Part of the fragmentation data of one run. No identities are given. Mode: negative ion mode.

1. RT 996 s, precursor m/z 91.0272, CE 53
strong (>30%): 51.0426 51.3065 59.2977 56.6917 53.5324

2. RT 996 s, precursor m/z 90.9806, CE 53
strong (>30%): 62.8919 73.0448 56.8921 51.0233

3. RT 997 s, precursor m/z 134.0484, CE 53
strong (>30%): 134.0488 107.0376
medium (5-30%): 91.9906 67.0577 65.9062 62.0198

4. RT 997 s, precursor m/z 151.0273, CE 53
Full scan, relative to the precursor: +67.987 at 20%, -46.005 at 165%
strong (>30%): 91.9903 151.0276 108.0221
medium (5-30%): 59.0077

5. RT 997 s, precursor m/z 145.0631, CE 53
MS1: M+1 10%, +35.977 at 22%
strong (>30%): 91.9933 70.4813 107.2147 66.2288 52.1409

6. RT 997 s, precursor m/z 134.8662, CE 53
strong (>30%): 92.0261 134.8666 65.0145
medium (5-30%): 89.0253 66.0099 91.9915 111.0187 68.8981 54.9797

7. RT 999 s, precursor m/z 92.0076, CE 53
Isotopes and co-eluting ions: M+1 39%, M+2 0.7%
strong (>30%): 84.1040 55.6726

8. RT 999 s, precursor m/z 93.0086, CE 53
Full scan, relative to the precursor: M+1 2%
strong (>30%): 93.0101 86.7355 59.9228

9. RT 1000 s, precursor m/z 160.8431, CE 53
strong (>30%): 160.8429
medium (5-30%): 91.9883 75.3882 91.9934 58.1556 109.8340 51.1919 73.5644 54.0861

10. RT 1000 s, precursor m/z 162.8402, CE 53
strong (>30%): 162.8404 61.9883
medium (5-30%): 100.0582 151.0262 94.0242

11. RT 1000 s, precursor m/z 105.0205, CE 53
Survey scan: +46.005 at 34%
strong (>30%): 59.0138
medium (5-30%): 91.9915 78.8325 81.4342 101.5950 61.7317 73.1266

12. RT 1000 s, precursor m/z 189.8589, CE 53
strong (>30%): 61.9883 143.8664
medium (5-30%): 161.8766 91.9925 160.1299 83.9012

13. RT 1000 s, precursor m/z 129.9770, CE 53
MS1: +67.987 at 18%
strong (>30%): 61.9884
medium (5-30%): 91.9913
weak (<5%): 58.0490 67.0174

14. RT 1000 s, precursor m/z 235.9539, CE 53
strong (>30%): 61.9883
weak (<5%): 163.9015 150.3970 180.7601 142.3887 140.6327 115.9271

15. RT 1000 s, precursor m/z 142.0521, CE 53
strong (>30%): 96.3745 104.4214 71.4863 111.5219 119.5177

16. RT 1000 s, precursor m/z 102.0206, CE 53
strong (>30%): 61.9883 98.1291 96.7531 52.1267

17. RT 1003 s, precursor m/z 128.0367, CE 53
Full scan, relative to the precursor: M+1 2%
strong (>30%): 128.0368
medium (5-30%): 91.9917 76.4878 75.0829 73.7162 56.6803

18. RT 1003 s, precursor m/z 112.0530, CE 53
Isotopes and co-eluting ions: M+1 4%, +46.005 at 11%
strong (>30%): 112.0531
medium (5-30%): 91.9907 98.0077 68.0793 57.9997

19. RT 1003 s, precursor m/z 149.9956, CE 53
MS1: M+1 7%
strong (>30%): 149.9964 55.0153 103.2133 99.2695 84.7118 131.1871 59.3673 52.1274 126.4194 63.6746

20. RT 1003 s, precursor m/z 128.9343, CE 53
strong (>30%): 84.9438
medium (5-30%): 86.5687 53.6225

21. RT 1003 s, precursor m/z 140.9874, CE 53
strong (>30%): 63.3875 74.2451 81.0081 91.3959 80.1819 53.3752

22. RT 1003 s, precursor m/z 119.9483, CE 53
strong (>30%): 61.9884
medium (5-30%): 81.5307 78.7611 51.4757 57.0689 56.4580 64.4959 56.6880

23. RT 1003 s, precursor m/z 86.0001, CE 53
strong (>30%): 86.0001 59.7386
medium (5-30%): 80.3692 58.5019 69.4334 60.7681

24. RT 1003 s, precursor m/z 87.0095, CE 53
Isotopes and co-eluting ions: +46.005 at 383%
strong (>30%): 63.7063 52.3697

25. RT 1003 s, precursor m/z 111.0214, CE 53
strong (>30%): 78.9597 111.0216 91.9914 78.5035 70.6834 85.4595 56.4464 59.8166 60.2653 53.3076

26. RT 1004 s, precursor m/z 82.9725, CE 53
strong (>30%): 62.7949 51.8430 67.7801 63.0386 57.2949

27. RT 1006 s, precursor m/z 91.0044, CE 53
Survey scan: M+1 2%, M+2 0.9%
strong (>30%): 88.5079 71.5498 52.9078

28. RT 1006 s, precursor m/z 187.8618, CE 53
strong (>30%): 61.9883 141.8695 159.8800
medium (5-30%): 187.8619
weak (<5%): 91.9892

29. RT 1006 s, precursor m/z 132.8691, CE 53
strong (>30%): 132.8694 68.9959 115.0054 71.0141
medium (5-30%): 86.8776

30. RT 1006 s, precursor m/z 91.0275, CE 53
strong (>30%): 68.1457 83.7648 60.3177 57.9245

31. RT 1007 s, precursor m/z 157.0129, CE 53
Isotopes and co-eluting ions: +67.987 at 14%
strong (>30%): 89.0250 148.0921 114.6980 86.7443 95.1956 109.8275 67.4810 82.3335 54.7783 55.4367

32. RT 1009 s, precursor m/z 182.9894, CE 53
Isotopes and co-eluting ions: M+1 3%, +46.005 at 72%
strong (>30%): 68.9959
medium (5-30%): 112.9871

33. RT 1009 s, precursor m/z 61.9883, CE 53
strong (>30%): 61.9883

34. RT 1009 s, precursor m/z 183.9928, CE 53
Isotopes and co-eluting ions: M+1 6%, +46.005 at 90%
strong (>30%): 68.9958 69.9991
medium (5-30%): 113.9906 112.9874 91.9930 147.9459 63.9413

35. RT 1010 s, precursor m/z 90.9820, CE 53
strong (>30%): 86.7411 86.4192 74.9299 68.5408 51.9784 56.9545

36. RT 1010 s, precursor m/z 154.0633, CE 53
strong (>30%): 93.0467 150.1678 150.1805 59.0301

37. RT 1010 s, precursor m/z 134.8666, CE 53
strong (>30%): 92.0261 134.8667 65.0145
medium (5-30%): 89.0251 66.0098 82.9369

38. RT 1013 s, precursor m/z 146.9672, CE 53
strong (>30%): 61.9883

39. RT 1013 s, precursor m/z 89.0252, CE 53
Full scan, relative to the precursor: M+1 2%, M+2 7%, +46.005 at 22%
strong (>30%): 89.0252
weak (<5%): 57.5723 56.4395 51.2087

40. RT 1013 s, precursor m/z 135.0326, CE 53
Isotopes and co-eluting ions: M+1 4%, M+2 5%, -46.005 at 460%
strong (>30%): 92.0261 135.0327 65.0146
medium (5-30%): 89.0250 66.0097 132.0090 76.9878

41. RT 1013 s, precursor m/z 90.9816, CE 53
strong (>30%): 86.8543 66.2498 79.9729 50.1452

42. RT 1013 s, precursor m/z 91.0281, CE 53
strong (>30%): 86.5152 87.1393 57.6392 52.6440 51.6623

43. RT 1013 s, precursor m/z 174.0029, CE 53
strong (>30%): 61.9883
medium (5-30%): 65.5456 89.6068 80.0952 84.3175 54.2302

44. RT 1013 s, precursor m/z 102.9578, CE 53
strong (>30%): 89.8979 92.1496 53.3542 70.3987

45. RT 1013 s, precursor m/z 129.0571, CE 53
strong (>30%): 84.9438
medium (5-30%): 85.0302 76.8731 58.0814

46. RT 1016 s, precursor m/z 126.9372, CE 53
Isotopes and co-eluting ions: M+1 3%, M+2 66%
strong (>30%): 82.9464
medium (5-30%): 106.6341 96.2727

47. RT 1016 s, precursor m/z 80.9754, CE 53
strong (>30%): 73.9692 53.3120

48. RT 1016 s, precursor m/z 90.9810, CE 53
strong (>30%): 88.6737 86.7527 63.3219 85.9881 73.3383 52.4281 74.3898

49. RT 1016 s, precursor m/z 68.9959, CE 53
strong (>30%): 62.5089 57.0142

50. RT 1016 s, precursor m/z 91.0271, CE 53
strong (>30%): 68.5390 62.7981 86.0347 72.9235 51.6961 56.3337

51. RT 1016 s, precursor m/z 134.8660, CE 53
strong (>30%): 92.0263 65.0146 134.8670
medium (5-30%): 89.0251 66.0098 91.9928 112.1496 112.9067 125.8642 79.9900

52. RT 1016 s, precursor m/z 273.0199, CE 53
strong (>30%): 68.9958 91.9918
medium (5-30%): 103.9985 61.9884

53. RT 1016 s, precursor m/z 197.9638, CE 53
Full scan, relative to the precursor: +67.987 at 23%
strong (>30%): 61.9884
medium (5-30%): 91.9912 68.9958 67.9820

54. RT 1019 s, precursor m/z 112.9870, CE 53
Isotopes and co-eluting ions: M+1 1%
strong (>30%): 68.9958
weak (<5%): 112.9872

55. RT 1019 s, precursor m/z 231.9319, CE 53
strong (>30%): 99.9267 61.9885 91.9907
medium (5-30%): 141.0002 104.8476 125.0978 50.9425

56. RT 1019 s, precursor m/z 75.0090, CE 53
strong (>30%): 75.0091
medium (5-30%): 66.6460

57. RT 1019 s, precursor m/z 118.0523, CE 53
strong (>30%): 74.0250 118.0524 57.8777 95.8157 53.4935 75.6927 59.6762 60.6669

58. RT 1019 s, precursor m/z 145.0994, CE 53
strong (>30%): 135.0197 53.0657 91.9921 60.0088

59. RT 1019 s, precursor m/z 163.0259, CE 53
strong (>30%): 61.9886 91.9914 78.3155 84.3592 118.5681 150.5470 103.2969 144.2843
medium (5-30%): 86.0461 86.7203

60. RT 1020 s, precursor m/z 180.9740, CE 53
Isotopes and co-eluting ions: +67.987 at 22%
strong (>30%): 91.9926 92.9209 125.1456 146.0846

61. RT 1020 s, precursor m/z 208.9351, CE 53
strong (>30%): 91.9900 50.6301 96.1125 90.8309 58.8799 112.5227 169.2820 112.9750 80.7727 142.6035

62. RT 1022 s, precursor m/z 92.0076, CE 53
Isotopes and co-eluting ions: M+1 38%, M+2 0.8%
strong (>30%): 65.7320 68.0264 61.8264 57.3359 76.4271 74.3367

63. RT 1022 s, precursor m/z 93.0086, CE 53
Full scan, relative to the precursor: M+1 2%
strong (>30%): 57.4717 84.4338

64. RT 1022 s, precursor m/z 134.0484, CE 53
strong (>30%): 134.0488 107.0378 91.9888
medium (5-30%): 91.9938 80.0521 92.0258 86.9819 61.9643

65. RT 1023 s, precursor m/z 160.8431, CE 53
strong (>30%): 160.8436 91.9927 98.9862 67.6132
medium (5-30%): 84.2443 63.4560 77.3040

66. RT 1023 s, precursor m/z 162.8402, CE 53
strong (>30%): 61.9884 162.8404 91.9911
medium (5-30%): 55.0660 50.9957

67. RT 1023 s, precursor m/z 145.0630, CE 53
strong (>30%): 91.9912 114.9734 145.0652 55.0838

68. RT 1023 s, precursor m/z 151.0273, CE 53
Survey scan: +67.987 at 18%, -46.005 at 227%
strong (>30%): 114.0626 111.6143 111.5170 66.3641 129.2879 62.1173 67.3965 59.0240

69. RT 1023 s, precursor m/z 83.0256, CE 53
strong (>30%): 83.0257 65.8147
medium (5-30%): 51.1419 63.4600 52.9651 55.6577 54.4876

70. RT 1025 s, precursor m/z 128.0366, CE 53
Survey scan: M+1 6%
strong (>30%): 128.0367
medium (5-30%): 72.4043 62.2639 51.2822 54.0470

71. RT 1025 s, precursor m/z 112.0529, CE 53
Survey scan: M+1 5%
strong (>30%): 112.0532
medium (5-30%): 91.9889 100.3876 67.7822 61.2893 72.1610
weak (<5%): 52.5861

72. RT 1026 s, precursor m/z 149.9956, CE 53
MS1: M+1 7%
strong (>30%): 106.0064 112.8672 91.9922 56.0766

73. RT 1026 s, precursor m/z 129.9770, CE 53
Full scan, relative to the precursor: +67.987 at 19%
strong (>30%): 61.9883
medium (5-30%): 91.9901
weak (<5%): 88.0412 81.9557

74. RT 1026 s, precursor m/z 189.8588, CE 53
strong (>30%): 61.9883 143.8664
medium (5-30%): 161.8773 91.9911 189.8594
weak (<5%): 168.9081 183.9387

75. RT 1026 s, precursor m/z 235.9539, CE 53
strong (>30%): 61.9884
weak (<5%): 102.2039 105.6919 106.2767 124.1406 82.2100 85.0761 65.5880 50.5055 67.6275

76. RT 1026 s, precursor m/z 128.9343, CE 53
strong (>30%): 84.9438
medium (5-30%): 91.9908 125.6609 94.2102 70.4744 86.5712 82.9462 53.7215

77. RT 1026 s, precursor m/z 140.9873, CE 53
strong (>30%): 117.4857 51.1915 83.7774 54.8451 82.6733 58.0823 50.4542 91.9916 63.4457 61.6582

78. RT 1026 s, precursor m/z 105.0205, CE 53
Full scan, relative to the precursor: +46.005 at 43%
strong (>30%): 59.0138
medium (5-30%): 75.6517 65.4701 50.2872 78.9077 72.7967

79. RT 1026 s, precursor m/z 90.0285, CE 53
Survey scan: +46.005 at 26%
strong (>30%): 90.0286 64.7656 62.9111

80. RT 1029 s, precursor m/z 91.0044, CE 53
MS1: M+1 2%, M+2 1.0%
strong (>30%): 84.5693 67.6600 58.1012 58.6903 68.8969 56.3028 54.8966 55.1231

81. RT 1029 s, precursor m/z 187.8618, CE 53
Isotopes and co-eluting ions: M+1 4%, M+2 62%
strong (>30%): 61.9883 141.8696 159.8800
medium (5-30%): 187.8624 91.9910

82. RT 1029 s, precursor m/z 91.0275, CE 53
strong (>30%): 72.1649 68.0094 82.8061 77.6945 51.4068 57.9187

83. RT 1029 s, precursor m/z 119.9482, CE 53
strong (>30%): 61.9884
medium (5-30%): 72.3265 70.3769 103.0012 55.4362

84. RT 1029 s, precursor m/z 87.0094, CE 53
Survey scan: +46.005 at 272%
strong (>30%): 87.0097 55.5100 68.4090 65.2024

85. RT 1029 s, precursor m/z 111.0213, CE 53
strong (>30%): 111.0215 78.9593 97.3862 85.2606

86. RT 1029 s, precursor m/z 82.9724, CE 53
strong (>30%): 56.2735

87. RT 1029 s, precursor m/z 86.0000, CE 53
strong (>30%): 85.9999 60.7138 63.1466 50.0396

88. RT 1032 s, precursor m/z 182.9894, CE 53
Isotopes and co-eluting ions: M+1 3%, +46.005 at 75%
strong (>30%): 68.9959
medium (5-30%): 112.9871

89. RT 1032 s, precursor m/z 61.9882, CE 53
strong (>30%): 61.9884

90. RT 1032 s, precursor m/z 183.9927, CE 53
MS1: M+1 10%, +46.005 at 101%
strong (>30%): 68.9958 69.9992
medium (5-30%): 113.9905 112.9869 91.9892

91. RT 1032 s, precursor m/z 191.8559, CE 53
strong (>30%): 61.9883 145.8642
medium (5-30%): 163.8743 148.8495 103.9281

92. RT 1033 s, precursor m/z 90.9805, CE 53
strong (>30%): 82.0315 75.2820 82.9836 74.4901 56.7106

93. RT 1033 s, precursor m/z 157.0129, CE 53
strong (>30%): 89.0253 91.9899 73.7307 99.5390 87.5855 57.0672

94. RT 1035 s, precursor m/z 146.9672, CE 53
strong (>30%): 61.9883

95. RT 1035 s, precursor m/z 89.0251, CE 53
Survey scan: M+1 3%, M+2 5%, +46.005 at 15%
strong (>30%): 89.0251
weak (<5%): 71.0142 72.2000 59.1275 56.4173

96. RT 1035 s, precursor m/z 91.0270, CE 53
strong (>30%): 72.4070 55.1376 89.0292 81.5733 60.3775 50.7042 59.8010

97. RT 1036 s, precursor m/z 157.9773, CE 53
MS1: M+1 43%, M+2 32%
strong (>30%): 61.9884
medium (5-30%): 112.0530 91.9930 70.0037 75.0815

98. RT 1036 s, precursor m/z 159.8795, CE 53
strong (>30%): 61.9884 141.8695
medium (5-30%): 159.8802 53.9411

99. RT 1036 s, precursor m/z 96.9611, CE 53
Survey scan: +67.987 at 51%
strong (>30%): 96.9611 78.9595 79.9579
medium (5-30%): 91.9903
weak (<5%): 57.9744

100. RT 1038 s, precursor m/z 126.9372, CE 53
strong (>30%): 82.9467
medium (5-30%): 94.8476 91.7775 63.1636 53.6851

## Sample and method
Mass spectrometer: Thermo Q Exactive Orbitrap
Study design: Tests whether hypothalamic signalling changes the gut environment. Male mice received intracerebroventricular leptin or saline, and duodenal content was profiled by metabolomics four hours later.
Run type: pooled QC
Sample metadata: treatment group: Quality Control; chromatography: HILIC; Merck SeQuant ZIC-HILIC (150 x 2.1 mm, 5 µm); material: Duodenum
Dataset: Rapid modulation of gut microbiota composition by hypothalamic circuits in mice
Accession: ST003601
